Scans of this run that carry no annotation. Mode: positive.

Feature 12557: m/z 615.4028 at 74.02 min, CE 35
195.0866 (30), 207.1925 (33), 209.0038 (33), 221.1371 (131), 237.1844 (34), 249.1791 (33), 275.1867 (34), 287.2245 (63), 289.1392 (36), 363.1122 (40), 387.4247 (40), 389.4454 (68), 411.3356 (34), 429.3851 (42), 457.4625 (36), 505.4551 (110), 509.3874 (88), 523.4760 (999), 541.3654 (40), 557.5345 (82), 579.5492 (138), 597.5021 (648)

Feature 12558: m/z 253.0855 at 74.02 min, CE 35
129.0199 (96), 150.9860 (999), 152.0199 (111), 197.1099 (43), 225.1263 (88), 226.2660 (48), 236.1007 (45), 238.1084 (171), 239.1302 (53), 251.0887 (30)

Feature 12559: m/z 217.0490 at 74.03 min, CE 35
173.0734 (139), 189.0900 (83), 201.9890 (999)

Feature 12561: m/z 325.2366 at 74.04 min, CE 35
120.9716 (36), 135.0255 (62), 149.0483 (53), 205.2524 (44), 215.1812 (379), 217.1599 (38), 233.2019 (999), 235.2612 (79), 247.2660 (47), 251.2142 (91), 268.1721 (388), 269.1641 (945), 279.1480 (35), 289.3435 (31), 307.2966 (417)

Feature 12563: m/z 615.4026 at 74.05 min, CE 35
207.2220 (31), 221.1017 (112), 233.0533 (35), 247.2759 (41), 287.3069 (44), 299.3186 (34), 363.4095 (33), 389.3879 (78), 407.1434 (31), 411.3343 (47), 429.3361 (52), 439.3650 (30), 505.3829 (101), 509.5108 (66), 523.4055 (999), 541.4814 (53), 557.5044 (56), 579.5013 (97), 597.4642 (636)

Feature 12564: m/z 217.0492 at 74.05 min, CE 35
173.0242 (128), 188.9942 (90), 202.0092 (999)

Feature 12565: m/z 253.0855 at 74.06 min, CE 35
129.0498 (100), 150.9746 (999), 152.0775 (119), 167.1776 (39), 169.1205 (35), 197.1460 (43), 198.0451 (37), 225.0010 (88), 226.1216 (50), 236.2103 (43), 238.0488 (194), 239.1408 (67)

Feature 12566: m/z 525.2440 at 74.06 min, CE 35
237.2064 (147), 275.0310 (231), 327.2172 (129), 349.2290 (180), 384.3138 (169), 391.3333 (312), 398.3889 (122), 407.5004 (127), 425.3683 (122), 447.0073 (190), 465.3389 (355), 467.5325 (150), 479.3479 (162), 481.5280 (272), 489.5652 (344), 494.8924 (144), 496.2898 (139), 497.5130 (196), 506.8100 (999), 507.4822 (907), 508.4625 (228), 515.7042 (262)

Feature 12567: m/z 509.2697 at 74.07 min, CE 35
184.9356 (94), 242.1749 (97), 251.0346 (79), 259.1594 (106), 265.1142 (73), 267.0572 (66), 275.2770 (112), 319.2120 (63), 328.4050 (77), 347.3057 (570), 365.3990 (73), 375.2531 (67), 406.4986 (117), 422.3622 (65), 435.0709 (108), 449.4513 (194), 453.2432 (67), 463.2710 (165), 465.2281 (69), 472.6895 (108), 490.5706 (175), 491.5043 (999)

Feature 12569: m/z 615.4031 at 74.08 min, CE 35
195.1125 (52), 209.1499 (42), 221.1667 (155), 237.0929 (48), 249.1874 (39), 275.3277 (34), 287.1979 (52), 363.1881 (61), 373.2968 (38), 377.4447 (42), 389.3466 (111), 411.3770 (37), 429.3274 (51), 445.4318 (39), 505.4750 (122), 509.4228 (62), 523.4000 (999), 541.5240 (54), 557.3820 (98), 561.5255 (37), 579.4733 (117), 597.3965 (749)

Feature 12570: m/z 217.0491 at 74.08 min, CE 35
161.0420 (34), 173.0194 (144), 189.1328 (67), 201.9787 (999), 203.0966 (36)

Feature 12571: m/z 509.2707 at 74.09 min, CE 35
184.9488 (179), 193.0247 (58), 233.1799 (68), 259.0362 (95), 281.2482 (93), 305.3467 (63), 330.1465 (54), 347.2130 (360), 357.1804 (106), 364.9808 (56), 379.1458 (71), 409.2990 (134), 423.2908 (62), 451.1790 (113), 453.4688 (81), 464.3409 (64), 473.3395 (101), 477.3468 (102), 481.3126 (101), 490.7023 (383), 491.4362 (999), 500.3680 (247)

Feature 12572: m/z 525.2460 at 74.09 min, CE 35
281.3336 (123), 289.1724 (247), 290.3365 (196), 327.1520 (186), 396.4143 (150), 398.8238 (118), 411.3069 (98), 413.3669 (130), 425.2481 (147), 428.8622 (104), 461.7326 (138), 465.5578 (197), 467.3986 (165), 479.1996 (401), 489.2932 (334), 495.3165 (105), 506.4133 (217), 507.3787 (999), 509.0559 (134), 513.9757 (111), 515.9177 (374), 516.6990 (102)

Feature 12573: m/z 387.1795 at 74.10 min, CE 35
118.9704 (308), 126.9596 (376), 136.8905 (169), 145.0603 (210), 203.0048 (135), 233.1291 (326), 245.2131 (150), 263.1747 (431), 265.1262 (453), 279.0719 (110), 281.1297 (639), 287.3580 (110), 297.0242 (172), 299.2278 (142), 327.3838 (156), 335.9686 (116), 342.7615 (151), 351.2924 (173), 355.3258 (223), 359.3052 (155), 369.3351 (999), 378.4048 (300)

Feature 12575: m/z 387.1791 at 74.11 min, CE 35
118.9736 (226), 127.0301 (296), 145.0749 (67), 173.1222 (77), 189.0991 (92), 232.9597 (245), 245.0760 (75), 254.7834 (93), 263.0574 (370), 263.9004 (74), 265.2539 (214), 281.1914 (689), 306.8541 (172), 327.2846 (73), 329.3883 (69), 343.4006 (61), 345.9292 (85), 351.2723 (146), 355.3008 (247), 358.9409 (164), 369.2753 (999), 377.9752 (223)

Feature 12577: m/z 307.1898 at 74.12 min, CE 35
159.0728 (61), 204.9932 (52), 233.2000 (38), 253.2158 (30), 271.1266 (100), 289.1908 (999)

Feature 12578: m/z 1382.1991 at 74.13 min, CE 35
771.2673 (464), 1012.9856 (803), 1221.1907 (165), 1321.9044 (605), 1349.7871 (248), 1352.9609 (999)

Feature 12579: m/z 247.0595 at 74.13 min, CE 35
217.0286 (39), 229.0990 (37), 232.0249 (999)

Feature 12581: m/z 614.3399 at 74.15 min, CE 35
303.1637 (156), 338.7918 (374), 397.2601 (170), 409.3921 (210), 443.3790 (186), 480.5009 (156), 491.9426 (187), 528.2072 (273), 539.5560 (174), 547.6558 (291), 564.4579 (242), 568.0067 (203), 570.1257 (619), 573.1190 (308), 579.3914 (168), 582.3635 (329), 585.5242 (188), 595.5205 (589), 596.4484 (999), 597.6760 (259), 604.9502 (159), 605.6895 (186)

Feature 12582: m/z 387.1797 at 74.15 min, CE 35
119.0686 (73), 126.9152 (332), 135.0955 (96), 145.0098 (98), 206.8768 (117), 233.1065 (57), 245.2363 (146), 255.1632 (83), 263.0354 (395), 265.1906 (145), 270.2957 (67), 278.9818 (70), 281.1026 (565), 299.2532 (68), 325.7090 (64), 342.1022 (63), 343.3019 (63), 355.2496 (426), 357.3470 (96), 368.3325 (309), 369.2638 (999), 379.1538 (74)

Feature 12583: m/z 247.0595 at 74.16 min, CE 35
217.1384 (32), 229.1304 (39), 232.0294 (999)

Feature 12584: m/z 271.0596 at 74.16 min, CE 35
118.9688 (62), 121.0867 (61), 128.1067 (113), 128.9468 (62), 144.1268 (145), 145.1270 (69), 152.9946 (420), 157.2018 (99), 159.0704 (145), 170.9900 (80), 183.0479 (78), 193.1176 (83), 203.1243 (78), 211.0092 (68), 215.2066 (152), 225.1410 (248), 227.1638 (66), 229.0200 (187), 242.8794 (306), 252.1076 (148), 253.2479 (999), 262.2342 (82)

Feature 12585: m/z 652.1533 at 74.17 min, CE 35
271.0901 (999), 272.1459 (169), 433.0663 (51), 475.1776 (51), 519.1448 (578), 520.2203 (174), 565.1414 (61), 633.3881 (60)

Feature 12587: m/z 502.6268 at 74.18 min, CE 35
285.1194 (90), 306.3336 (88), 373.1821 (139), 375.1425 (122), 387.2128 (272), 393.1216 (115), 403.2856 (120), 405.2804 (90), 410.3198 (156), 419.0898 (483), 431.2216 (95), 435.8159 (102), 443.5378 (124), 453.3811 (118), 461.1278 (131), 466.4932 (139), 475.3611 (150), 482.2748 (266), 484.2743 (999), 485.3523 (475), 488.0977 (88), 493.9135 (113)

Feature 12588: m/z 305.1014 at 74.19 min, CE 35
202.9981 (999)

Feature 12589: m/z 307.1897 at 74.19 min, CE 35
159.0669 (31), 205.0947 (37), 271.1463 (117), 289.1938 (999)

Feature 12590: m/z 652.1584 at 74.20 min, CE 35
271.1085 (999), 272.0716 (156), 433.0941 (43), 519.1493 (680), 520.2352 (133), 565.1474 (56), 633.4874 (74)

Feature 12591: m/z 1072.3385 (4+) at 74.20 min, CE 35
514.3760 (116), 579.3669 (94), 623.2261 (83), 681.6372 (182), 702.5764 (108), 731.1291 (88), 777.4742 (373), 816.3571 (55), 843.0654 (282), 897.6375 (62), 908.7183 (527), 924.4677 (234), 976.1307 (160), 1048.3949 (90), 1081.9209 (102), 1292.7141 (999), 1300.5720 (216), 1405.6769 (238), 1655.6117 (113), 1685.3250 (111), 1691.1036 (96), 1890.0774 (105)

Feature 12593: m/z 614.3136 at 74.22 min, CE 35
309.3174 (282), 376.9313 (260), 456.4725 (311), 481.3318 (412), 483.1880 (279), 502.3008 (250), 525.2343 (364), 540.3719 (285), 544.7757 (250), 548.7059 (437), 555.2349 (308), 556.6418 (361), 560.1873 (261), 569.3994 (267), 577.3055 (430), 581.3092 (339), 582.5573 (259), 595.3428 (893), 596.1887 (999), 597.2114 (671), 598.4697 (303), 605.5938 (511)

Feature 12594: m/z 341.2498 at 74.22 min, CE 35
121.0563 (41), 135.1252 (37), 296.3192 (44), 323.2477 (999)

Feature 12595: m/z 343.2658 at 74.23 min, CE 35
297.3224 (34), 307.2460 (45), 314.3711 (39), 325.2905 (999)

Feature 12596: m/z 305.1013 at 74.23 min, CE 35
202.9828 (999)

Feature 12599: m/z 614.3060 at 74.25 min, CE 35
296.9851 (292), 307.0836 (157), 367.2258 (159), 395.2135 (158), 413.1354 (181), 425.3842 (186), 447.3225 (173), 449.8975 (166), 458.4744 (229), 515.7818 (229), 524.6777 (223), 553.3213 (355), 557.0107 (309), 567.6921 (161), 569.1348 (208), 577.6567 (301), 581.2924 (396), 583.5446 (269), 590.6901 (177), 595.5552 (999), 596.4120 (807), 604.7995 (263)

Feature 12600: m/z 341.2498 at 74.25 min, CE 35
121.0294 (31), 247.2737 (48), 296.3044 (43), 323.2502 (999)

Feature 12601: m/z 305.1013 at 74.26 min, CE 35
202.9997 (999)

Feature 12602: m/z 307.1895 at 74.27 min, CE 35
159.0412 (37), 205.0341 (54), 215.1914 (34), 271.2545 (96), 289.2859 (999)

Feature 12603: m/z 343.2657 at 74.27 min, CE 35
307.2385 (47), 325.1581 (999)

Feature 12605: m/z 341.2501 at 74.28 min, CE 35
135.0377 (39), 247.2365 (55), 296.3601 (42), 323.2529 (999)

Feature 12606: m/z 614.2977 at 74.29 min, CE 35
280.2770 (185), 399.4269 (248), 427.3965 (223), 499.3314 (191), 509.9439 (147), 511.3731 (218), 514.8250 (363), 551.3548 (230), 553.3043 (166), 554.5771 (143), 567.5316 (255), 569.3527 (261), 572.6429 (164), 577.5729 (222), 580.9736 (379), 581.7726 (415), 582.4898 (222), 583.5090 (179), 590.6953 (250), 595.5933 (999), 596.4240 (354), 601.1031 (360)

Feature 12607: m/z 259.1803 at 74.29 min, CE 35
144.0907 (999), 160.9825 (623), 203.1044 (45), 227.1597 (32), 241.2271 (42), 242.1767 (345)

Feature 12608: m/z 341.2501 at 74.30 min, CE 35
307.2805 (44), 325.2762 (999)

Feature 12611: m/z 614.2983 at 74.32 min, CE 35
310.2556 (167), 313.2955 (124), 331.1171 (163), 359.2942 (108), 365.3085 (169), 408.7942 (115), 413.2243 (111), 434.5339 (131), 467.9214 (126), 487.4931 (138), 533.2281 (123), 553.4891 (391), 558.5256 (179), 573.1863 (120), 577.6895 (254), 578.6476 (113), 581.3017 (190), 586.3682 (105), 595.3545 (712), 596.2421 (999), 597.3904 (165), 604.8674 (199)

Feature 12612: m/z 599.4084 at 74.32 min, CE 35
203.1280 (40), 207.2020 (53), 209.2534 (71), 221.2061 (92), 233.1574 (50), 261.2794 (38), 271.3014 (59), 281.2744 (39), 286.3401 (70), 289.2436 (46), 292.2383 (63), 391.2491 (50), 415.3752 (44), 417.1586 (51), 441.3849 (65), 475.4251 (52), 507.5054 (999), 539.5202 (42), 563.3935 (116), 580.8163 (193), 581.5060 (571), 583.4364 (40)

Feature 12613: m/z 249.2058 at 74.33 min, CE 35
100.8559 (40), 114.9640 (293), 116.9966 (86), 159.0870 (35), 161.0337 (32), 172.9723 (999), 174.9158 (76), 189.1639 (70), 191.2063 (53), 193.2340 (36), 203.1055 (71), 207.2502 (41), 213.1222 (43), 221.0285 (45), 231.1343 (286), 234.0292 (359), 239.9804 (47)

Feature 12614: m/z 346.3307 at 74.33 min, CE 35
122.0572 (60), 269.1581 (32), 286.0399 (103), 298.3324 (999), 310.3711 (86), 327.7536 (83), 328.3684 (552), 329.2020 (86)

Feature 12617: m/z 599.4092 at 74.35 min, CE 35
203.0717 (55), 207.2561 (46), 209.0549 (44), 221.1831 (140), 233.1789 (92), 281.1478 (88), 287.3484 (44), 292.2158 (88), 299.2023 (50), 364.3497 (52), 377.4272 (93), 399.2695 (60), 415.3676 (52), 441.2813 (53), 481.3057 (41), 489.5114 (56), 501.2452 (43), 507.4973 (999), 553.3380 (50), 563.3616 (57), 580.9253 (103), 581.6505 (476)

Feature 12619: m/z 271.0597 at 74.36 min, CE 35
111.0287 (62), 118.9556 (59), 128.0304 (884), 142.9147 (65), 144.0239 (999), 144.9877 (70), 147.0829 (53), 153.1417 (347), 157.0876 (109), 159.0462 (101), 161.0878 (214), 171.2000 (66), 183.1552 (53), 193.1691 (95), 225.0912 (128), 227.0304 (63), 229.1538 (202), 235.2260 (60), 243.1736 (72), 252.2923 (103), 253.1735 (868), 254.1767 (156)

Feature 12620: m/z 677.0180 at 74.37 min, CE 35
231.0278 (283), 235.2052 (333), 356.9005 (333), 373.3039 (265), 416.0664 (285), 505.3438 (292), 513.4523 (269), 517.0899 (293), 542.2753 (383), 566.4741 (250), 593.3203 (336), 598.5688 (455), 623.6013 (283), 625.9554 (268), 631.6450 (292), 637.1509 (282), 640.4844 (508), 652.5390 (291), 658.3342 (445), 659.1714 (999), 659.8305 (408), 667.3019 (287)

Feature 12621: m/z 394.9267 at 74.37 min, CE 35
146.9124 (151), 335.3080 (33), 348.2914 (41), 349.1462 (38), 376.2465 (115), 377.3675 (999)

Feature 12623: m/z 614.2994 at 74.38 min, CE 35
270.2864 (244), 365.3829 (286), 369.1628 (194), 413.2675 (171), 425.3646 (163), 430.9531 (217), 478.3093 (208), 484.9253 (172), 523.6955 (133), 525.0878 (195), 551.2918 (139), 555.7402 (176), 567.3090 (144), 569.9182 (231), 576.2990 (175), 578.4700 (172), 581.3199 (637), 582.3176 (414), 583.2723 (129), 595.4329 (999), 596.5242 (548), 597.3719 (157)

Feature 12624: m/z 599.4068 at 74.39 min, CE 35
203.1400 (52), 209.2467 (65), 221.1137 (53), 281.2263 (63), 292.2907 (65), 301.2208 (53), 359.3539 (63), 365.2658 (58), 391.2938 (63), 401.3106 (69), 415.3945 (81), 419.3196 (65), 430.3221 (52), 441.4397 (73), 489.2831 (144), 507.4210 (999), 525.6347 (67), 545.3286 (50), 563.4858 (118), 580.5466 (88), 581.4445 (507), 582.4964 (61)

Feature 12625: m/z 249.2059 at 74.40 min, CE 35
94.9724 (40), 100.9470 (31), 114.8704 (270), 116.9474 (132), 172.9523 (999), 174.9679 (90), 189.1215 (50), 191.1879 (34), 193.0137 (39), 202.9666 (34), 207.0778 (61), 208.0471 (104), 213.0578 (38), 221.0577 (67), 231.0684 (381), 234.1059 (228)

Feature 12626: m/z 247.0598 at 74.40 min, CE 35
217.0707 (35), 229.1194 (48), 232.0157 (999)

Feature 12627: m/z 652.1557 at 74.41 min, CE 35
271.0981 (999), 272.1751 (196), 433.1374 (45), 475.3398 (42), 501.2611 (30), 519.1656 (599), 520.2585 (184), 565.2236 (45), 633.2797 (35)

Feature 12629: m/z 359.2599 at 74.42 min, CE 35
201.9950 (41), 247.1956 (41), 299.2396 (41), 313.3763 (86), 318.0213 (36), 323.1467 (112), 340.4131 (543), 341.2514 (999), 350.3778 (46)

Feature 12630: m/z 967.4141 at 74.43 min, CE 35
496.2444 (123), 575.9941 (170), 600.8516 (120), 622.2038 (149), 657.4365 (352), 671.7889 (196), 676.2887 (111), 751.2347 (152), 758.5920 (118), 786.3571 (187), 804.1894 (397), 804.8462 (308), 819.4800 (375), 832.6179 (198), 907.3753 (157), 909.0115 (157), 923.8054 (202), 930.8025 (205), 936.1830 (999), 945.2759 (153), 948.7375 (564), 949.5063 (161)

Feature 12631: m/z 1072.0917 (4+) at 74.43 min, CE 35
440.0135 (286), 514.0081 (232), 669.5127 (307), 760.1734 (187), 826.4025 (368), 843.3229 (646), 844.4270 (150), 888.3033 (168), 895.1619 (516), 899.4185 (338), 909.3221 (400), 939.6553 (636), 943.9534 (354), 972.7153 (485), 1009.7214 (251), 1011.7407 (266), 1035.2666 (500), 1042.9819 (250), 1054.0978 (999), 1225.8528 (734), 1377.9110 (580), 1557.4481 (276)

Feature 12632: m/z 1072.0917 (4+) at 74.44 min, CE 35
308.3108 (376), 408.9184 (999), 623.5309 (299), 703.4855 (224), 844.2968 (834), 846.8977 (380), 909.0859 (338), 916.8635 (263), 981.1112 (350), 983.1984 (288), 991.4545 (325), 999.1145 (748), 1053.9351 (580), 1108.4374 (418), 1178.3252 (766), 1259.8853 (243), 1537.6418 (691), 1581.7162 (309), 1611.4764 (753), 1722.9554 (287), 1752.0829 (301), 1838.1522 (221)

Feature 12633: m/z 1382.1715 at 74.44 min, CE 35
1031.4258 (95), 1036.8438 (838), 1103.7373 (201), 1104.7161 (777), 1167.6074 (681), 1234.6309 (999), 1325.5720 (217)

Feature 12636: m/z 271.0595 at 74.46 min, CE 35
110.9484 (56), 119.1206 (39), 120.9201 (38), 128.0886 (733), 128.9206 (44), 144.0315 (999), 153.0222 (208), 154.1386 (37), 157.0731 (35), 160.9742 (159), 185.2055 (48), 193.1329 (43), 203.0753 (45), 213.1419 (39), 225.0660 (45), 227.2654 (35), 228.2293 (59), 229.1089 (123), 239.1409 (38), 243.1292 (120), 253.2066 (727), 254.2276 (118)

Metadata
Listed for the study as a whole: Petroselinum crispum, blank sample
Acquired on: LTQ-FT (Thermo Fisher Scientific)
Sample: treatment: cultivation shelf grown; tissue: shoot; cultivar: Paramount; organism: Petroselinum crispum
Study: LC-MS analysis of parsley
Repository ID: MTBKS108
